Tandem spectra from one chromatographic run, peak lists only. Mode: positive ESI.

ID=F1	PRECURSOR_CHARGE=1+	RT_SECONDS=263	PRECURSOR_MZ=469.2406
|| peak_mz || Relative intensity (%) ||
|| 81.070 || 1 ||
|| 320.157 || 2 ||
|| 327.179 || 10 ||
|| 335.205 || 4 ||
|| 345.190 || 13 ||
|| 346.194 || 2 ||
|| 363.200 || 39 ||
|| 364.203 || 4 ||
|| 451.245 || 2 ||
|| 469.242 || 100 ||
//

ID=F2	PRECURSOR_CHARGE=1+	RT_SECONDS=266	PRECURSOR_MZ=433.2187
|| peak_mz || Relative intensity (%) ||
|| 312.033 || 17 ||
|| 314.048 || 44 ||
|| 330.043 || 15 ||
|| 358.038 || 33 ||
|| 376.048 || 35 ||
|| 378.051 || 84 ||
|| 392.066 || 37 ||
|| 415.059 || 51 ||
|| 415.215 || 19 ||
|| 433.222 || 100 ||
//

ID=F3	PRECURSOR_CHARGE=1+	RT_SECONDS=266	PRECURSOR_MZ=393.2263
|| peak_mz || Relative intensity (%) ||
|| 95.049 || 20 ||
|| 120.081 || 20 ||
|| 123.044 || 26 ||
|| 149.023 || 29 ||
|| 154.050 || 19 ||
|| 221.153 || 19 ||
|| 325.180 || 22 ||
|| 361.161 || 24 ||
|| 375.216 || 35 ||
|| 393.224 || 100 ||
//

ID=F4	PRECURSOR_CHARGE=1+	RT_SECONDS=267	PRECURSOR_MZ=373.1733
|| peak_mz || Relative intensity (%) ||
|| 164.068 || 24 ||
|| 178.084 || 29 ||
|| 193.047 || 4 ||
|| 201.127 || 4 ||
|| 313.151 || 8 ||
|| 331.163 || 100 ||
|| 332.166 || 10 ||
|| 333.075 || 15 ||
|| 355.191 || 7 ||
|| 373.171 || 95 ||
//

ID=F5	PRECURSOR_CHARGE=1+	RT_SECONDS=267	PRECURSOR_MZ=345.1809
|| peak_mz || Relative intensity (%) ||
|| 120.081 || 88 ||
|| 145.101 || 20 ||
|| 147.117 || 20 ||
|| 187.148 || 21 ||
|| 201.164 || 13 ||
|| 254.154 || 21 ||
|| 299.175 || 55 ||
|| 300.156 || 20 ||
|| 327.196 || 19 ||
|| 345.177 || 100 ||
//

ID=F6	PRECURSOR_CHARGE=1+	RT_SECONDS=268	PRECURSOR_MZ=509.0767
|| peak_mz || Relative intensity (%) ||
|| 330.989 || 4 ||
|| 347.992 || 12 ||
|| 348.999 || 5 ||
|| 383.009 || 5 ||
|| 396.998 || 9 ||
|| 414.003 || 4 ||
|| 452.006 || 5 ||
|| 453.014 || 75 ||
|| 454.017 || 9 ||
|| 509.077 || 100 ||
//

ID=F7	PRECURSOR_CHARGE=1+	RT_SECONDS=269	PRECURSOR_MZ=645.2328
|| peak_mz || Relative intensity (%) ||
|| 278.982 || 2 ||
|| 334.996 || 2 ||
|| 336.004 || 16 ||
|| 345.016 || 6 ||
|| 350.055 || 3 ||
|| 374.056 || 4 ||
|| 392.066 || 97 ||
|| 393.069 || 10 ||
|| 448.129 || 100 ||
|| 449.132 || 12 ||
//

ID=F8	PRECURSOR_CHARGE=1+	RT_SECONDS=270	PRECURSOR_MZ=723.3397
|| peak_mz || Relative intensity (%) ||
|| 237.080 || 42 ||
|| 255.090 || 20 ||
|| 359.116 || 50 ||
|| 377.127 || 100 ||
|| 378.130 || 12 ||
|| 400.143 || 13 ||
|| 403.176 || 16 ||
|| 443.247 || 12 ||
|| 583.294 || 39 ||
|| 723.341 || 82 ||
//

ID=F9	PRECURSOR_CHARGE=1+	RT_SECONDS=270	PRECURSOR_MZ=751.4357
|| peak_mz || Relative intensity (%) ||
|| 163.036 || 1 ||
|| 247.167 || 33 ||
|| 248.170 || 3 ||
|| 343.151 || 2 ||
|| 387.214 || 100 ||
|| 388.217 || 14 ||
|| 431.207 || 2 ||
//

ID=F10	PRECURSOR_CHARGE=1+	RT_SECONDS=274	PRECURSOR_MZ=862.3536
|| peak_mz || Relative intensity (%) ||
|| 336.004 || 11 ||
|| 345.016 || 5 ||
|| 374.056 || 4 ||
|| 391.059 || 2 ||
|| 392.066 || 88 ||
|| 393.069 || 9 ||
|| 448.129 || 100 ||
|| 449.132 || 13 ||
|| 622.195 || 3 ||
|| 665.250 || 3 ||
//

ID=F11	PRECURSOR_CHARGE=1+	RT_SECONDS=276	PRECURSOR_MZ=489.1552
|| peak_mz || Relative intensity (%) ||
|| 74.096 || 8 ||
|| 336.004 || 20 ||
|| 345.017 || 10 ||
|| 350.056 || 4 ||
|| 374.056 || 6 ||
|| 391.058 || 5 ||
|| 392.066 || 100 ||
|| 393.069 || 12 ||
|| 448.129 || 74 ||
|| 449.132 || 11 ||
//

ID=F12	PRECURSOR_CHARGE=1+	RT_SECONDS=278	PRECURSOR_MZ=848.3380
|| peak_mz || Relative intensity (%) ||
|| 345.017 || 4 ||
|| 378.051 || 68 ||
|| 379.053 || 7 ||
|| 392.066 || 11 ||
|| 433.174 || 5 ||
|| 434.113 || 100 ||
|| 434.209 || 4 ||
|| 435.116 || 13 ||
|| 437.216 || 11 ||
|| 439.231 || 5 ||
//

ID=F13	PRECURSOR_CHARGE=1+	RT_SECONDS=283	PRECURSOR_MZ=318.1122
|| peak_mz || Relative intensity (%) ||
|| 229.074 || 3 ||
|| 236.058 || 4 ||
|| 254.070 || 12 ||
|| 272.081 || 100 ||
|| 273.084 || 6 ||
|| 277.085 || 6 ||
|| 278.048 || 11 ||
|| 290.091 || 26 ||
|| 295.096 || 22 ||
|| 299.200 || 2 ||
//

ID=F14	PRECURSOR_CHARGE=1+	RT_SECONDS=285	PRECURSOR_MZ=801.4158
|| peak_mz || Relative intensity (%) ||
|| 178.084 || 19 ||
|| 327.167 || 6 ||
|| 345.178 || 54 ||
|| 346.181 || 5 ||
|| 387.189 || 100 ||
|| 388.192 || 11 ||
|| 437.216 || 84 ||
|| 438.219 || 38 ||
|| 439.230 || 33 ||
|| 440.234 || 4 ||
//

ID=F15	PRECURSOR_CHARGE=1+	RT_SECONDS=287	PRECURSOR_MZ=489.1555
|| peak_mz || Relative intensity (%) ||
|| 278.982 || 3 ||
|| 336.004 || 20 ||
|| 345.016 || 10 ||
|| 350.055 || 4 ||
|| 374.056 || 6 ||
|| 391.058 || 4 ||
|| 392.066 || 100 ||
|| 393.069 || 11 ||
|| 448.129 || 77 ||
|| 449.132 || 11 ||
//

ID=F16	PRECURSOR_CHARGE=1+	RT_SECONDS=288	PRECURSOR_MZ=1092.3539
|| peak_mz || Relative intensity (%) ||
|| 278.982 || 2 ||
|| 334.995 || 3 ||
|| 336.004 || 17 ||
|| 345.016 || 8 ||
|| 350.055 || 3 ||
|| 374.056 || 5 ||
|| 392.066 || 100 ||
|| 393.069 || 9 ||
|| 448.128 || 93 ||
|| 449.132 || 11 ||
//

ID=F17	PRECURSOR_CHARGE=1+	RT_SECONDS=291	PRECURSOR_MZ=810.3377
|| peak_mz || Relative intensity (%) ||
|| 307.014 || 26 ||
|| 391.071 || 46 ||
|| 392.069 || 58 ||
|| 398.117 || 24 ||
|| 416.128 || 61 ||
|| 448.129 || 40 ||
|| 451.232 || 27 ||
|| 473.186 || 50 ||
|| 613.232 || 100 ||
|| 614.236 || 23 ||
//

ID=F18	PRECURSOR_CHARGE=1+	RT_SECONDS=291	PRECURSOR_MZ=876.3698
|| peak_mz || Relative intensity (%) ||
|| 334.995 || 2 ||
|| 336.004 || 14 ||
|| 345.016 || 6 ||
|| 350.055 || 2 ||
|| 374.056 || 4 ||
|| 392.066 || 100 ||
|| 393.069 || 11 ||
|| 448.129 || 94 ||
|| 449.132 || 13 ||
|| 679.263 || 3 ||
//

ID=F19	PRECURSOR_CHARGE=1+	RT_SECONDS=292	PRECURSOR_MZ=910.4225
|| peak_mz || Relative intensity (%) ||
|| 336.004 || 12 ||
|| 345.016 || 4 ||
|| 390.071 || 4 ||
|| 392.066 || 91 ||
|| 393.069 || 14 ||
|| 446.133 || 4 ||
|| 448.129 || 100 ||
|| 449.132 || 17 ||
|| 695.311 || 5 ||
|| 713.322 || 7 ||
//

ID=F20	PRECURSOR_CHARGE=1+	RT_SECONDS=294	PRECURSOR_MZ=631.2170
|| peak_mz || Relative intensity (%) ||
|| 336.004 || 13 ||
|| 345.016 || 8 ||
|| 378.051 || 83 ||
|| 379.054 || 9 ||
|| 392.067 || 57 ||
|| 393.069 || 7 ||
|| 433.118 || 10 ||
|| 434.113 || 100 ||
|| 435.116 || 12 ||
|| 448.129 || 45 ||
//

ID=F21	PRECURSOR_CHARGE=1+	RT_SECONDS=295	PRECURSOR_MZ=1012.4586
|| peak_mz || Relative intensity (%) ||
|| 388.084 || 38 ||
|| 389.091 || 32 ||
|| 392.066 || 49 ||
|| 438.185 || 28 ||
|| 448.129 || 41 ||
|| 458.162 || 59 ||
|| 635.289 || 100 ||
|| 636.293 || 24 ||
|| 653.300 || 91 ||
|| 654.304 || 23 ||
//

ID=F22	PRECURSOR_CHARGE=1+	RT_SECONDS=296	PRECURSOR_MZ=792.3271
|| peak_mz || Relative intensity (%) ||
|| 336.004 || 12 ||
|| 345.017 || 5 ||
|| 374.056 || 3 ||
|| 390.071 || 3 ||
|| 392.066 || 92 ||
|| 393.069 || 12 ||
|| 446.134 || 3 ||
|| 448.129 || 100 ||
|| 449.132 || 15 ||
|| 489.156 || 2 ||
//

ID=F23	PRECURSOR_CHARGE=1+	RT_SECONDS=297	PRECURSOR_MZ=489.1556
|| peak_mz || Relative intensity (%) ||
|| 278.982 || 4 ||
|| 334.995 || 3 ||
|| 336.004 || 20 ||
|| 345.016 || 9 ||
|| 350.055 || 4 ||
|| 374.056 || 6 ||
|| 392.066 || 100 ||
|| 393.069 || 12 ||
|| 448.129 || 79 ||
|| 449.132 || 11 ||
//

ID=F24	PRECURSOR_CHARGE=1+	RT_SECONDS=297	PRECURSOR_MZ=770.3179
|| peak_mz || Relative intensity (%) ||
|| 322.061 || 20 ||
|| 336.004 || 13 ||
|| 350.056 || 60 ||
|| 392.066 || 91 ||
|| 393.069 || 11 ||
|| 419.127 || 47 ||
|| 448.129 || 66 ||
|| 517.150 || 55 ||
|| 573.213 || 100 ||
|| 574.216 || 19 ||
//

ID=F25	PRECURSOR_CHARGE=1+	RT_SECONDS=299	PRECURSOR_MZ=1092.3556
|| peak_mz || Relative intensity (%) ||
|| 278.982 || 2 ||
|| 334.995 || 3 ||
|| 336.003 || 18 ||
|| 345.016 || 8 ||
|| 350.055 || 3 ||
|| 374.055 || 5 ||
|| 392.066 || 100 ||
|| 393.068 || 10 ||
|| 448.128 || 92 ||
|| 449.131 || 11 ||
//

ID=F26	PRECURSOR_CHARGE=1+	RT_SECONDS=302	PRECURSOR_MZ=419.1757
|| peak_mz || Relative intensity (%) ||
|| 317.208 || 2 ||
|| 324.102 || 1 ||
|| 362.105 || 5 ||
|| 363.113 || 8 ||
|| 364.115 || 1 ||
|| 373.197 || 1 ||
|| 377.079 || 1 ||
|| 378.047 || 1 ||
|| 401.193 || 4 ||
|| 419.176 || 100 ||
//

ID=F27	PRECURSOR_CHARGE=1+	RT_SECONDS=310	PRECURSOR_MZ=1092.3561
|| peak_mz || Relative intensity (%) ||
|| 278.982 || 2 ||
|| 334.995 || 2 ||
|| 336.003 || 18 ||
|| 345.016 || 7 ||
|| 350.055 || 3 ||
|| 374.055 || 5 ||
|| 392.066 || 100 ||
|| 393.069 || 9 ||
|| 448.128 || 97 ||
|| 449.131 || 9 ||
//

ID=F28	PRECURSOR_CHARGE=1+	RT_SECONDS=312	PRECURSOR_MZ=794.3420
|| peak_mz || Relative intensity (%) ||
|| 307.014 || 40 ||
|| 335.008 || 26 ||
|| 363.076 || 12 ||
|| 391.071 || 100 ||
|| 392.070 || 33 ||
|| 409.082 || 8 ||
|| 432.097 || 12 ||
|| 448.129 || 18 ||
|| 579.228 || 77 ||
|| 580.231 || 16 ||
//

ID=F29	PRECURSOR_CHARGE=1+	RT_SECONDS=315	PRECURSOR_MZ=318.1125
|| peak_mz || Relative intensity (%) ||
|| 229.075 || 3 ||
|| 236.058 || 4 ||
|| 254.070 || 14 ||
|| 272.081 || 100 ||
|| 273.084 || 7 ||
|| 277.086 || 7 ||
|| 290.091 || 27 ||
|| 295.096 || 26 ||
|| 313.107 || 3 ||
|| 318.113 || 5 ||
//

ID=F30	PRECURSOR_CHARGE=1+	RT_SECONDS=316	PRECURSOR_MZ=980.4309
|| peak_mz || Relative intensity (%) ||
|| 326.068 || 5 ||
|| 336.004 || 13 ||
|| 392.066 || 99 ||
|| 393.069 || 9 ||
|| 448.129 || 100 ||
|| 449.132 || 12 ||
|| 605.279 || 12 ||
|| 636.297 || 7 ||
|| 679.315 || 25 ||
|| 680.318 || 5 ||
//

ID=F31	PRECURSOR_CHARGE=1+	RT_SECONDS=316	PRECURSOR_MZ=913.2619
|| peak_mz || Relative intensity (%) ||
|| 336.004 || 16 ||
|| 392.066 || 100 ||
|| 393.069 || 15 ||
|| 447.121 || 7 ||
|| 448.129 || 95 ||
|| 449.132 || 18 ||
|| 539.077 || 6 ||
|| 674.144 || 12 ||
|| 716.155 || 53 ||
|| 717.158 || 13 ||
//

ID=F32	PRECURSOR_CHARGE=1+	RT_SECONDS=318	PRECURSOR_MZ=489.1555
|| peak_mz || Relative intensity (%) ||
|| 278.982 || 3 ||
|| 334.996 || 3 ||
|| 336.004 || 21 ||
|| 345.016 || 10 ||
|| 350.055 || 4 ||
|| 374.056 || 6 ||
|| 392.066 || 100 ||
|| 393.069 || 11 ||
|| 448.129 || 76 ||
|| 449.132 || 11 ||
//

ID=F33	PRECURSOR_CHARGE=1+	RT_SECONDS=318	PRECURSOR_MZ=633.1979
|| peak_mz || Relative intensity (%) ||
|| 296.047 || 13 ||
|| 297.054 || 10 ||
|| 379.054 || 6 ||
|| 392.064 || 7 ||
|| 418.084 || 16 ||
|| 435.117 || 8 ||
|| 436.093 || 49 ||
|| 437.097 || 8 ||
|| 448.129 || 8 ||
|| 633.199 || 100 ||
//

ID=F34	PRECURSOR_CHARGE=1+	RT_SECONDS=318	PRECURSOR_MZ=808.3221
|| peak_mz || Relative intensity (%) ||
|| 307.014 || 20 ||
|| 335.008 || 11 ||
|| 352.112 || 9 ||
|| 391.071 || 39 ||
|| 392.076 || 13 ||
|| 396.101 || 28 ||
|| 414.112 || 11 ||
|| 593.207 || 10 ||
|| 611.217 || 100 ||
|| 612.220 || 23 ||
//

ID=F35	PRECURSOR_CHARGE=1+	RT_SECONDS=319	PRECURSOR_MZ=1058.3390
|| peak_mz || Relative intensity (%) ||
|| 275.073 || 12 ||
|| 336.004 || 14 ||
|| 392.066 || 100 ||
|| 393.069 || 10 ||
|| 448.129 || 71 ||
|| 526.097 || 16 ||
|| 610.208 || 14 ||
|| 666.144 || 15 ||
|| 698.133 || 19 ||
|| 1058.340 || 15 ||
//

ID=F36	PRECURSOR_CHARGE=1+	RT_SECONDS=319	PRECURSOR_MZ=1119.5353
|| peak_mz || Relative intensity (%) ||
|| 259.100 || 4 ||
|| 277.111 || 10 ||
|| 295.122 || 3 ||
|| 399.147 || 15 ||
|| 417.158 || 52 ||
|| 418.161 || 6 ||
|| 435.169 || 3 ||
|| 440.174 || 11 ||
|| 759.339 || 100 ||
|| 760.343 || 23 ||
//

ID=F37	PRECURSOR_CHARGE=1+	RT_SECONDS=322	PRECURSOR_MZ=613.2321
|| peak_mz || Relative intensity (%) ||
|| 276.081 || 21 ||
|| 307.014 || 72 ||
|| 335.008 || 41 ||
|| 363.076 || 18 ||
|| 391.071 || 100 ||
|| 392.076 || 25 ||
|| 398.117 || 34 ||
|| 416.128 || 58 ||
|| 473.186 || 36 ||
|| 613.232 || 90 ||
//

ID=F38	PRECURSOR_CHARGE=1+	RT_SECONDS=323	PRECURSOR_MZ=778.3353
|| peak_mz || Relative intensity (%) ||
|| 276.080 || 21 ||
|| 277.088 || 49 ||
|| 294.091 || 15 ||
|| 309.078 || 28 ||
|| 398.117 || 24 ||
|| 399.124 || 15 ||
|| 416.128 || 19 ||
|| 417.136 || 100 ||
|| 435.146 || 37 ||
|| 778.336 || 51 ||
//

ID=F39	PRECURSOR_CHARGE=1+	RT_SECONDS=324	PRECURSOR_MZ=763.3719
|| peak_mz || Relative intensity (%) ||
|| 261.115 || 12 ||
|| 279.127 || 93 ||
|| 280.130 || 10 ||
|| 297.137 || 31 ||
|| 401.164 || 49 ||
|| 417.134 || 14 ||
|| 419.174 || 100 ||
|| 420.177 || 15 ||
|| 442.190 || 16 ||
|| 763.369 || 62 ||
//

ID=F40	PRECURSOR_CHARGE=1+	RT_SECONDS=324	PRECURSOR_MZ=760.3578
|| peak_mz || Relative intensity (%) ||
|| 279.127 || 8 ||
|| 336.004 || 11 ||
|| 348.138 || 5 ||
|| 368.079 || 9 ||
|| 392.066 || 86 ||
|| 393.069 || 11 ||
|| 417.158 || 8 ||
|| 419.174 || 7 ||
|| 448.129 || 100 ||
|| 449.132 || 16 ||
//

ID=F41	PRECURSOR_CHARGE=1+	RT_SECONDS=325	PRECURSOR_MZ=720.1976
|| peak_mz || Relative intensity (%) ||
|| 111.044 || 3 ||
|| 362.008 || 5 ||
|| 392.066 || 6 ||
|| 411.014 || 4 ||
|| 448.129 || 6 ||
|| 466.022 || 4 ||
|| 467.029 || 41 ||
|| 468.032 || 6 ||
|| 523.092 || 100 ||
|| 524.095 || 18 ||
//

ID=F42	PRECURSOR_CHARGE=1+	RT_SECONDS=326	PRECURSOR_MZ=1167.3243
|| peak_mz || Relative intensity (%) ||
|| 362.008 || 4 ||
|| 392.066 || 2 ||
|| 411.014 || 3 ||
|| 428.018 || 2 ||
|| 466.022 || 4 ||
|| 467.029 || 39 ||
|| 468.032 || 5 ||
|| 522.095 || 2 ||
|| 523.092 || 100 ||
|| 524.095 || 15 ||
//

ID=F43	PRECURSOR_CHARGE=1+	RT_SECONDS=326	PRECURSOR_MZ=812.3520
|| peak_mz || Relative intensity (%) ||
|| 325.061 || 23 ||
|| 336.004 || 14 ||
|| 376.083 || 24 ||
|| 392.068 || 100 ||
|| 393.083 || 22 ||
|| 422.090 || 78 ||
|| 447.097 || 26 ||
|| 448.130 || 81 ||
|| 449.132 || 14 ||
|| 465.108 || 61 ||
//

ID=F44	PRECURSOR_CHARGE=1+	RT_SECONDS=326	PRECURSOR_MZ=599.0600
|| peak_mz || Relative intensity (%) ||
|| 279.127 || 13 ||
|| 307.014 || 25 ||
|| 308.017 || 18 ||
|| 335.008 || 13 ||
|| 336.011 || 10 ||
|| 391.071 || 26 ||
|| 392.075 || 41 ||
|| 393.079 || 10 ||
|| 419.174 || 8 ||
|| 599.059 || 100 ||
//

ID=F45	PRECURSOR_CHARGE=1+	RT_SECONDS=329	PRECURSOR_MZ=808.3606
|| peak_mz || Relative intensity (%) ||
|| 336.004 || 14 ||
|| 392.066 || 100 ||
|| 393.069 || 16 ||
|| 406.094 || 28 ||
|| 439.181 || 17 ||
|| 448.129 || 83 ||
|| 449.132 || 16 ||
|| 495.170 || 13 ||
|| 611.254 || 57 ||
|| 612.257 || 15 ||
//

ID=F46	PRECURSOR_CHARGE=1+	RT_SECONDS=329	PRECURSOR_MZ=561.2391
|| peak_mz || Relative intensity (%) ||
|| 270.042 || 35 ||
|| 288.053 || 40 ||
|| 346.122 || 66 ||
|| 347.127 || 14 ||
|| 404.152 || 20 ||
|| 410.126 || 16 ||
|| 442.167 || 18 ||
|| 521.097 || 17 ||
|| 543.228 || 100 ||
|| 544.231 || 19 ||
//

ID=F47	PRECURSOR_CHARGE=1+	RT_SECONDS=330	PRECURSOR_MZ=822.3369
|| peak_mz || Relative intensity (%) ||
|| 121.101 || 32 ||
|| 228.060 || 20 ||
|| 390.069 || 23 ||
|| 392.066 || 47 ||
|| 406.094 || 31 ||
|| 428.129 || 19 ||
|| 446.134 || 24 ||
|| 448.129 || 47 ||
|| 625.232 || 100 ||
|| 626.236 || 23 ||
//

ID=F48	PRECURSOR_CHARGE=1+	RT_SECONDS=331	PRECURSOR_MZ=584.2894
|| peak_mz || Relative intensity (%) ||
|| 254.070 || 13 ||
|| 272.081 || 100 ||
|| 290.091 || 24 ||
|| 295.096 || 15 ||
|| 362.118 || 8 ||
|| 376.106 || 22 ||
|| 394.117 || 25 ||
|| 417.133 || 11 ||
|| 444.242 || 53 ||
|| 584.289 || 71 ||
//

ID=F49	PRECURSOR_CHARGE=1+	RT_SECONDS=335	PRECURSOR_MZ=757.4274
|| peak_mz || Relative intensity (%) ||
|| 177.052 || 20 ||
|| 229.156 || 9 ||
|| 243.135 || 17 ||
|| 244.139 || 2 ||
|| 383.219 || 20 ||
|| 384.223 || 3 ||
|| 392.067 || 2 ||
|| 397.198 || 100 ||
|| 398.202 || 15 ||
|| 448.128 || 2 ||
//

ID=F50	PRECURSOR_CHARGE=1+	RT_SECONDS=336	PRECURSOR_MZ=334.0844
|| peak_mz || Relative intensity (%) ||
|| 158.974 || 8 ||
|| 252.031 || 7 ||
|| 270.042 || 62 ||
|| 288.053 || 60 ||
|| 292.989 || 7 ||
|| 293.058 || 100 ||
|| 293.993 || 12 ||
|| 294.061 || 9 ||
|| 311.069 || 20 ||
|| 334.083 || 48 ||
//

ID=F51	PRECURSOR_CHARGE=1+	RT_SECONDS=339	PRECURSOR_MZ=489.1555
|| peak_mz || Relative intensity (%) ||
|| 278.982 || 4 ||
|| 334.995 || 3 ||
|| 336.004 || 22 ||
|| 345.016 || 10 ||
|| 350.055 || 4 ||
|| 374.056 || 6 ||
|| 392.066 || 100 ||
|| 393.069 || 11 ||
|| 448.128 || 75 ||
|| 449.132 || 11 ||
//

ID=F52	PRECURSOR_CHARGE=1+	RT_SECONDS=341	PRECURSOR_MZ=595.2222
|| peak_mz || Relative intensity (%) ||
|| 272.081 || 8 ||
|| 307.014 || 69 ||
|| 335.008 || 40 ||
|| 363.076 || 16 ||
|| 391.071 || 80 ||
|| 392.077 || 20 ||
|| 398.120 || 8 ||
|| 409.081 || 7 ||
|| 432.097 || 13 ||
|| 595.222 || 100 ||
//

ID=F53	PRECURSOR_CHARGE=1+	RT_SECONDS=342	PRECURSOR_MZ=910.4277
|| peak_mz || Relative intensity (%) ||
|| 390.071 || 14 ||
|| 392.066 || 95 ||
|| 393.070 || 13 ||
|| 446.133 || 13 ||
|| 448.129 || 100 ||
|| 449.132 || 17 ||
|| 677.299 || 25 ||
|| 695.310 || 61 ||
|| 696.313 || 17 ||
|| 714.159 || 14 ||
//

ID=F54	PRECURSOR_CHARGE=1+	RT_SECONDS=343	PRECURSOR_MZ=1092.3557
|| peak_mz || Relative intensity (%) ||
|| 278.982 || 2 ||
|| 334.995 || 2 ||
|| 336.004 || 17 ||
|| 345.016 || 7 ||
|| 350.055 || 3 ||
|| 374.055 || 5 ||
|| 392.066 || 94 ||
|| 393.069 || 8 ||
|| 448.128 || 100 ||
|| 449.131 || 11 ||
//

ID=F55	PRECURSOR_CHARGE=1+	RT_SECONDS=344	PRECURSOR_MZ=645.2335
|| peak_mz || Relative intensity (%) ||
|| 278.983 || 2 ||
|| 334.995 || 2 ||
|| 336.004 || 17 ||
|| 345.016 || 7 ||
|| 350.056 || 3 ||
|| 374.056 || 5 ||
|| 392.066 || 99 ||
|| 393.069 || 11 ||
|| 448.129 || 100 ||
|| 449.132 || 14 ||
//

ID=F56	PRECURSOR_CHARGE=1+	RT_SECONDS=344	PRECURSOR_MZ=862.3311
|| peak_mz || Relative intensity (%) ||
|| 119.086 || 11 ||
|| 311.045 || 23 ||
|| 336.004 || 14 ||
|| 345.016 || 5 ||
|| 392.066 || 100 ||
|| 393.069 || 11 ||
|| 397.081 || 4 ||
|| 448.129 || 95 ||
|| 449.132 || 13 ||
|| 531.155 || 4 ||
//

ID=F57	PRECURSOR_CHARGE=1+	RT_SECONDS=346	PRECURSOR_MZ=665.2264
|| peak_mz || Relative intensity (%) ||
|| 119.086 || 68 ||
|| 212.972 || 17 ||
|| 230.982 || 23 ||
|| 270.042 || 13 ||
|| 288.053 || 14 ||
|| 311.045 || 100 ||
|| 312.050 || 13 ||
|| 325.060 || 13 ||
|| 337.060 || 13 ||
|| 353.054 || 12 ||
//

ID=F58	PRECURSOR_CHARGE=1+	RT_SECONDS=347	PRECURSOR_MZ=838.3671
|| peak_mz || Relative intensity (%) ||
|| 334.996 || 1 ||
|| 336.004 || 10 ||
|| 345.016 || 4 ||
|| 350.055 || 1 ||
|| 374.056 || 3 ||
|| 392.066 || 83 ||
|| 393.069 || 9 ||
|| 419.090 || 1 ||
|| 448.129 || 100 ||
|| 449.132 || 14 ||
//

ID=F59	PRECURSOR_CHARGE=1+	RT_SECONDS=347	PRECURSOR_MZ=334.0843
|| peak_mz || Relative intensity (%) ||
|| 158.974 || 8 ||
|| 252.031 || 7 ||
|| 270.042 || 59 ||
|| 288.053 || 64 ||
|| 289.055 || 5 ||
|| 293.058 || 100 ||
|| 293.993 || 7 ||
|| 294.061 || 8 ||
|| 311.069 || 20 ||
|| 334.084 || 39 ||
//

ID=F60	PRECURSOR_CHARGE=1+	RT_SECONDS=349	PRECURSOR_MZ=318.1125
|| peak_mz || Relative intensity (%) ||
|| 60.045 || 16 ||
|| 236.058 || 4 ||
|| 254.070 || 12 ||
|| 272.081 || 100 ||
|| 273.085 || 6 ||
|| 275.070 || 3 ||
|| 277.086 || 7 ||
|| 290.091 || 25 ||
|| 295.096 || 29 ||
|| 318.113 || 6 ||
//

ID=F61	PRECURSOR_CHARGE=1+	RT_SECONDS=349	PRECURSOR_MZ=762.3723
|| peak_mz || Relative intensity (%) ||
|| 275.057 || 17 ||
|| 336.004 || 14 ||
|| 392.066 || 100 ||
|| 393.069 || 18 ||
|| 399.214 || 20 ||
|| 424.141 || 11 ||
|| 448.129 || 92 ||
|| 449.132 || 21 ||
|| 454.152 || 33 ||
|| 565.269 || 22 ||
//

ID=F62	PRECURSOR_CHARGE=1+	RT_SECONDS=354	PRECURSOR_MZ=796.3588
|| peak_mz || Relative intensity (%) ||
|| 307.013 || 34 ||
|| 335.008 || 20 ||
|| 378.136 || 33 ||
|| 391.071 || 64 ||
|| 392.067 || 100 ||
|| 448.129 || 92 ||
|| 449.132 || 15 ||
|| 516.168 || 25 ||
|| 581.243 || 15 ||
|| 599.254 || 56 ||
//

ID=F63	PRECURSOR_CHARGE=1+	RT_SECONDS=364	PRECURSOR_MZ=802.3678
|| peak_mz || Relative intensity (%) ||
|| 254.982 || 6 ||
|| 330.127 || 5 ||
|| 336.004 || 13 ||
|| 345.016 || 5 ||
|| 374.055 || 4 ||
|| 392.066 || 97 ||
|| 393.069 || 12 ||
|| 448.129 || 100 ||
|| 449.132 || 15 ||
|| 527.233 || 8 ||
//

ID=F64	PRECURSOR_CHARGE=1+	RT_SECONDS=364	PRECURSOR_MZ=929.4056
|| peak_mz || Relative intensity (%) ||
|| 212.972 || 22 ||
|| 230.982 || 28 ||
|| 310.061 || 19 ||
|| 311.043 || 19 ||
|| 313.061 || 67 ||
|| 325.061 || 38 ||
|| 334.159 || 56 ||
|| 335.166 || 100 ||
|| 408.196 || 38 ||
|| 605.301 || 71 ||
//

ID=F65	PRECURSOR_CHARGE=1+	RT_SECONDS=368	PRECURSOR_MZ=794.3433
|| peak_mz || Relative intensity (%) ||
|| 336.004 || 13 ||
|| 391.071 || 16 ||
|| 392.067 || 100 ||
|| 393.070 || 12 ||
|| 448.129 || 93 ||
|| 449.132 || 14 ||
|| 482.163 || 12 ||
|| 528.168 || 13 ||
|| 597.238 || 59 ||
|| 598.241 || 14 ||
//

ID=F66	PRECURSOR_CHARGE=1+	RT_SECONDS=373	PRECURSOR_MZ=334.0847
|| peak_mz || Relative intensity (%) ||
|| 81.070 || 5 ||
|| 158.974 || 8 ||
|| 252.031 || 6 ||
|| 270.042 || 63 ||
|| 288.053 || 65 ||
|| 289.055 || 6 ||
|| 293.058 || 100 ||
|| 294.061 || 10 ||
|| 311.069 || 24 ||
|| 334.084 || 43 ||
//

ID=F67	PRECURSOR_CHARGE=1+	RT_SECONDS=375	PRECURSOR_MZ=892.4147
|| peak_mz || Relative intensity (%) ||
|| 334.995 || 2 ||
|| 336.004 || 13 ||
|| 345.016 || 5 ||
|| 350.056 || 2 ||
|| 374.056 || 3 ||
|| 392.066 || 94 ||
|| 393.069 || 11 ||
|| 419.090 || 2 ||
|| 448.129 || 100 ||
|| 449.132 || 14 ||
//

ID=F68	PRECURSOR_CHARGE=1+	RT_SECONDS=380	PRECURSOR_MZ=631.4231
|| peak_mz || Relative intensity (%) ||
|| 263.132 || 9 ||
|| 281.142 || 17 ||
|| 304.158 || 4 ||
|| 317.178 || 8 ||
|| 335.189 || 100 ||
|| 336.192 || 10 ||
|| 353.200 || 21 ||
|| 354.203 || 2 ||
|| 376.216 || 24 ||
|| 377.219 || 3 ||
//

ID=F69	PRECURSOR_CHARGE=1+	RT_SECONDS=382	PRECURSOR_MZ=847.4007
|| peak_mz || Relative intensity (%) ||
|| 83.010 || 3 ||
|| 105.070 || 2 ||
|| 147.117 || 3 ||
|| 163.036 || 8 ||
|| 271.167 || 31 ||
|| 272.170 || 3 ||
|| 351.193 || 4 ||
|| 411.214 || 100 ||
|| 412.217 || 15 ||
|| 448.129 || 2 ||
//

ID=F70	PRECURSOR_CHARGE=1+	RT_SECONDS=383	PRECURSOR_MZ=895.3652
|| peak_mz || Relative intensity (%) ||
|| 296.065 || 100 ||
|| 297.070 || 11 ||
|| 459.177 || 31 ||
|| 460.181 || 4 ||
//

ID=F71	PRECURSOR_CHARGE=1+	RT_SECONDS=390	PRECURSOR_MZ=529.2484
|| peak_mz || Relative intensity (%) ||
|| 55.935 || 11 ||
|| 90.948 || 6 ||
|| 119.086 || 39 ||
|| 289.088 || 8 ||
|| 303.104 || 6 ||
|| 330.127 || 12 ||
|| 332.143 || 100 ||
|| 333.147 || 15 ||
|| 373.170 || 31 ||
|| 468.272 || 6 ||
//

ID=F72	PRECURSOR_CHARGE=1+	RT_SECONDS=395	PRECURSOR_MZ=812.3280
|| peak_mz || Relative intensity (%) ||
|| 336.004 || 12 ||
|| 392.066 || 79 ||
|| 393.070 || 11 ||
|| 405.073 || 6 ||
|| 419.089 || 26 ||
|| 420.092 || 4 ||
|| 448.129 || 100 ||
|| 449.132 || 17 ||
|| 461.137 || 5 ||
|| 615.223 || 13 ||
//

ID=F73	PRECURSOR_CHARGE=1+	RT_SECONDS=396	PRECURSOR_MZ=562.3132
|| peak_mz || Relative intensity (%) ||
|| 69.070 || 1 ||
|| 86.096 || 1 ||
|| 134.045 || 4 ||
|| 177.052 || 53 ||
|| 178.055 || 2 ||
|| 184.073 || 12 ||
|| 218.079 || 3 ||
|| 220.094 || 5 ||
|| 365.208 || 100 ||
|| 366.212 || 13 ||
//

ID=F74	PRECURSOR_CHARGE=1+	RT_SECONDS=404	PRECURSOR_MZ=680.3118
|| peak_mz || Relative intensity (%) ||
|| 364.071 || 13 ||
|| 412.157 || 37 ||
|| 421.141 || 15 ||
|| 438.144 || 20 ||
|| 465.132 || 100 ||
|| 466.135 || 14 ||
|| 609.261 || 71 ||
|| 610.264 || 14 ||
|| 637.293 || 22 ||
|| 680.309 || 32 ||
//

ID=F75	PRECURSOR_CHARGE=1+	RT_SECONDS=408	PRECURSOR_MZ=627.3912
|| peak_mz || Relative intensity (%) ||
|| 333.173 || 59 ||
|| 334.176 || 5 ||
|| 351.184 || 100 ||
|| 352.187 || 10 ||
|| 369.195 || 31 ||
|| 370.200 || 2 ||
|| 374.200 || 42 ||
|| 375.204 || 4 ||
|| 392.211 || 4 ||
|| 627.393 || 52 ||
//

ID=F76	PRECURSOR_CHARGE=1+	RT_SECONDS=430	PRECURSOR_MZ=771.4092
|| peak_mz || Relative intensity (%) ||
|| 281.058 || 12 ||
|| 336.004 || 14 ||
|| 351.100 || 6 ||
|| 377.201 || 12 ||
|| 392.067 || 100 ||
|| 393.070 || 12 ||
|| 448.129 || 93 ||
|| 449.132 || 13 ||
|| 574.306 || 53 ||
|| 575.310 || 12 ||
//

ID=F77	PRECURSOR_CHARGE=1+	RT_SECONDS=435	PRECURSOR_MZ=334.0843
|| peak_mz || Relative intensity (%) ||
|| 158.974 || 8 ||
|| 252.031 || 6 ||
|| 270.042 || 57 ||
|| 287.056 || 5 ||
|| 288.053 || 59 ||
|| 289.056 || 5 ||
|| 293.058 || 100 ||
|| 294.061 || 10 ||
|| 311.069 || 23 ||
|| 334.085 || 50 ||
//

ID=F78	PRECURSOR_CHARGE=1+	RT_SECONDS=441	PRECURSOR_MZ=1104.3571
|| peak_mz || Relative intensity (%) ||
|| 154.050 || 34 ||
|| 392.066 || 78 ||
|| 405.074 || 100 ||
|| 445.105 || 23 ||
|| 448.129 || 81 ||
|| 459.121 || 23 ||
|| 460.129 || 31 ||
|| 461.137 || 91 ||
|| 712.160 || 45 ||
|| 1104.356 || 52 ||
//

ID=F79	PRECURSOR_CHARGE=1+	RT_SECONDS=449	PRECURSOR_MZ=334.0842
|| peak_mz || Relative intensity (%) ||
|| 89.060 || 7 ||
|| 158.974 || 8 ||
|| 252.031 || 7 ||
|| 270.042 || 60 ||
|| 287.055 || 7 ||
|| 288.053 || 61 ||
|| 293.058 || 100 ||
|| 294.061 || 8 ||
|| 311.069 || 23 ||
|| 334.085 || 53 ||
//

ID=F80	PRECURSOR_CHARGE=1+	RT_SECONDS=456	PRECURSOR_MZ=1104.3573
|| peak_mz || Relative intensity (%) ||
|| 154.050 || 35 ||
|| 392.066 || 77 ||
|| 405.074 || 99 ||
|| 445.105 || 24 ||
|| 448.129 || 78 ||
|| 459.121 || 29 ||
|| 460.129 || 33 ||
|| 461.136 || 100 ||
|| 712.160 || 42 ||
|| 1104.356 || 61 ||
//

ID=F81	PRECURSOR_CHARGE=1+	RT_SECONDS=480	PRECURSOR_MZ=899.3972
|| peak_mz || Relative intensity (%) ||
|| 412.156 || 37 ||
|| 421.142 || 12 ||
|| 438.144 || 20 ||
|| 465.132 || 90 ||
|| 609.261 || 100 ||
|| 610.264 || 20 ||
|| 637.293 || 31 ||
|| 680.310 || 79 ||
|| 681.313 || 20 ||
|| 899.397 || 17 ||
//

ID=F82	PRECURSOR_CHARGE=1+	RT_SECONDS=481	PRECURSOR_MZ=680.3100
|| peak_mz || Relative intensity (%) ||
|| 364.072 || 16 ||
|| 412.157 || 38 ||
|| 421.142 || 15 ||
|| 438.144 || 25 ||
|| 447.119 || 13 ||
|| 465.132 || 100 ||
|| 609.261 || 81 ||
|| 610.264 || 16 ||
|| 637.293 || 26 ||
|| 680.311 || 35 ||
//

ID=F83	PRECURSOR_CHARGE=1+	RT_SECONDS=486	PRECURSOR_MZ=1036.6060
|| peak_mz || Relative intensity (%) ||
|| 184.073 || 26 ||
|| 412.157 || 28 ||
|| 421.142 || 10 ||
|| 438.144 || 16 ||
|| 465.132 || 70 ||
|| 609.261 || 100 ||
|| 610.264 || 16 ||
|| 637.292 || 32 ||
|| 680.310 || 89 ||
|| 681.313 || 17 ||
//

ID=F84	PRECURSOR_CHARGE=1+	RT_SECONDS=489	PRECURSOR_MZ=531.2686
|| peak_mz || Relative intensity (%) ||
|| 91.054 || 2 ||
|| 111.044 || 2 ||
|| 119.086 || 100 ||
|| 120.089 || 5 ||
|| 133.065 || 13 ||
|| 332.143 || 2 ||
|| 334.159 || 13 ||
|| 335.163 || 3 ||
|| 342.204 || 2 ||
|| 375.185 || 6 ||
//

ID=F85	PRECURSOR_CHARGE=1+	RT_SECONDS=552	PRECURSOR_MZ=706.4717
|| peak_mz || Relative intensity (%) ||
|| 59.049 || 4 ||
|| 81.070 || 1 ||
|| 120.966 || 28 ||
|| 184.073 || 2 ||
|| 303.230 || 1 ||
|| 306.279 || 1 ||
|| 321.240 || 3 ||
|| 401.206 || 100 ||
|| 402.210 || 10 ||
|| 706.476 || 19 ||
//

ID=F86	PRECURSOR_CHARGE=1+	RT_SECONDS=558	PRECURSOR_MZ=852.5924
|| peak_mz || Relative intensity (%) ||
|| 199.133 || 13 ||
|| 200.136 || 5 ||
|| 220.094 || 52 ||
|| 309.279 || 8 ||
|| 310.282 || 8 ||
|| 319.224 || 20 ||
|| 375.250 || 7 ||
|| 655.490 || 100 ||
|| 656.493 || 23 ||
|| 852.594 || 41 ||
//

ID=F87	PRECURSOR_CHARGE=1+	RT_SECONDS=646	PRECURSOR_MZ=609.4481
|| peak_mz || Relative intensity (%) ||
|| 163.036 || 8 ||
|| 328.260 || 1 ||
|| 469.401 || 33 ||
|| 470.405 || 6 ||
|| 609.443 || 100 ||
//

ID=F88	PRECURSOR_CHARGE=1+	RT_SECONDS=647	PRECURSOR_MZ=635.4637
|| peak_mz || Relative intensity (%) ||
|| 163.036 || 8 ||
|| 495.417 || 31 ||
|| 496.420 || 6 ||
|| 635.463 || 100 ||
//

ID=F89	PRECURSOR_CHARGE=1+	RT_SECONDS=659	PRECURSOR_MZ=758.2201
|| peak_mz || Relative intensity (%) ||
|| 73.047 || 18 ||
|| 91.057 || 53 ||
|| 114.073 || 22 ||
|| 167.055 || 46 ||
|| 184.073 || 24 ||
|| 225.043 || 23 ||
|| 239.095 || 33 ||
|| 299.062 || 100 ||
|| 300.062 || 15 ||
|| 359.028 || 38 ||
//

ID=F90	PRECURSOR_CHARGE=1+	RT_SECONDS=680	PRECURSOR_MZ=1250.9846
|| peak_mz || Relative intensity (%) ||
|| 306.279 || 100 ||
|| 308.294 || 20 ||
|| 324.289 || 31 ||
|| 383.140 || 18 ||
|| 439.203 || 39 ||
|| 495.265 || 65 ||
|| 496.269 || 9 ||
|| 551.328 || 28 ||
|| 607.391 || 23 ||
|| 663.453 || 18 ||
//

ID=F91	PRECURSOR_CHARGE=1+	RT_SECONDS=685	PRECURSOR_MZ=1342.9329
|| peak_mz || Relative intensity (%) ||
|| 383.141 || 14 ||
|| 439.203 || 44 ||
|| 495.266 || 100 ||
|| 496.269 || 14 ||
|| 551.329 || 52 ||
|| 552.332 || 8 ||
|| 607.391 || 40 ||
|| 608.395 || 7 ||
|| 663.453 || 54 ||
|| 664.457 || 9 ||
//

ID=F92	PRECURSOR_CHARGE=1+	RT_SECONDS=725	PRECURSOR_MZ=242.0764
|| peak_mz || Relative intensity (%) ||
|| 70.008 || 11 ||
|| 106.951 || 100 ||
|| 174.938 || 7 ||
|| 178.959 || 7 ||
|| 184.889 || 9 ||
|| 199.116 || 11 ||
|| 200.118 || 63 ||
|| 200.237 || 10 ||
|| 223.096 || 9 ||
|| 242.077 || 57 ||
//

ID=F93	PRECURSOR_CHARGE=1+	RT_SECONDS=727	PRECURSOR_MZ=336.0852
|| peak_mz || Relative intensity (%) ||
|| 211.001 || 9 ||
|| 229.959 || 100 ||
|| 232.870 || 12 ||
|| 233.991 || 12 ||
|| 238.996 || 31 ||
|| 272.866 || 13 ||
|| 290.876 || 13 ||
|| 295.058 || 27 ||
|| 313.069 || 45 ||
|| 336.085 || 39 ||
//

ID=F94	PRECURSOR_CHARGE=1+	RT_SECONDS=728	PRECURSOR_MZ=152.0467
|| peak_mz || Relative intensity (%) ||
|| 69.994 || 59 ||
|| 70.991 || 15 ||
|| 78.999 || 72 ||
|| 79.997 || 19 ||
|| 91.009 || 57 ||
|| 98.961 || 15 ||
|| 111.020 || 27 ||
|| 115.964 || 100 ||
|| 117.959 || 24 ||
|| 138.980 || 11 ||
//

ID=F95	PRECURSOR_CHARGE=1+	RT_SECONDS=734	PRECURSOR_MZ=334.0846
|| peak_mz || Relative intensity (%) ||
|| 158.974 || 12 ||
|| 252.031 || 8 ||
|| 270.042 || 75 ||
|| 271.045 || 6 ||
|| 288.053 || 76 ||
|| 289.056 || 6 ||
|| 293.058 || 100 ||
|| 294.061 || 10 ||
|| 311.069 || 23 ||
|| 334.085 || 27 ||
//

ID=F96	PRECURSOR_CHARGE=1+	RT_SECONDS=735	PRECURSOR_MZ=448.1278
|| peak_mz || Relative intensity (%) ||
|| 278.982 || 5 ||
|| 334.994 || 4 ||
|| 336.004 || 29 ||
|| 345.016 || 13 ||
|| 350.056 || 5 ||
|| 374.055 || 8 ||
|| 384.028 || 4 ||
|| 392.066 || 100 ||
|| 393.069 || 14 ||
|| 448.129 || 38 ||
//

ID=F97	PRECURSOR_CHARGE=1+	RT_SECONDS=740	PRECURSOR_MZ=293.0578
|| peak_mz || Relative intensity (%) ||
|| 158.974 || 7 ||
|| 201.091 || 7 ||
|| 229.086 || 23 ||
|| 239.070 || 6 ||
|| 257.081 || 100 ||
|| 258.084 || 8 ||
|| 270.042 || 22 ||
|| 275.091 || 33 ||
|| 288.053 || 25 ||
|| 293.058 || 20 ||
//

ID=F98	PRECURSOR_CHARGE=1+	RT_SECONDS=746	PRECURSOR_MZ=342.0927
|| peak_mz || Relative intensity (%) ||
|| 235.871 || 8 ||
|| 277.056 || 8 ||
|| 278.050 || 100 ||
|| 279.053 || 10 ||
|| 295.892 || 16 ||
|| 296.061 || 9 ||
|| 301.066 || 12 ||
|| 319.077 || 53 ||
|| 320.079 || 7 ||
|| 342.093 || 12 ||
//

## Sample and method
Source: Alternaria
Mass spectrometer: Q Exactive
This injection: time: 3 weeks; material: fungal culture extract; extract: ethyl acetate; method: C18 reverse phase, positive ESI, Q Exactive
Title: Chemical and Genetic Fungal Diversity
Keywords: LCMS, ALTERNARIA
